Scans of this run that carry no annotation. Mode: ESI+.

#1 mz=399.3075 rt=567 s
340.9172[0.41], 340.9887[0.03], 399.3053[1.00]

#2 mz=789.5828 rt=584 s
60.0436[1.00], 60.0827[0.04], 102.0909[0.76], 102.1409[0.03], 103.0938[0.19]

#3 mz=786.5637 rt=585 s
60.0437[0.42], 101.0700[0.04], 102.0907[1.00], 102.1395[0.03], 573.4832[0.03], 654.4119[0.03], 786.5638[0.17]

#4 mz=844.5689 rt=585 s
43.0545[0.13], 60.0430[0.48], 101.0682[0.10], 102.0912[1.00], 613.4713[0.04], 614.4874[0.11], 709.4775[0.06], 809.9823[0.05]
826.5511[0.06], 844.5652[0.50]

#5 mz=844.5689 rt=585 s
60.0439[1.00], 102.0900[0.57], 103.0952[0.20], 157.0974[0.16], 187.1494[0.08], 309.1683[0.22], 529.4259[0.07], 613.4796[0.11]
696.9125[0.11], 826.5024[0.13]

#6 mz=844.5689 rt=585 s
60.0430[1.00], 88.0731[0.05], 368.2864[0.06], 382.2508[0.12], 584.2811[0.05], 617.5043[0.15], 618.5180[0.09], 726.3513[0.07]
818.5705[0.07], 839.9946[0.05]

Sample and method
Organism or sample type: Thapsia garganica
Preparation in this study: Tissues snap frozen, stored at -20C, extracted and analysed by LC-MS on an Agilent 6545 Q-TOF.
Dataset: Thapsia Chemical Defense
Keywords: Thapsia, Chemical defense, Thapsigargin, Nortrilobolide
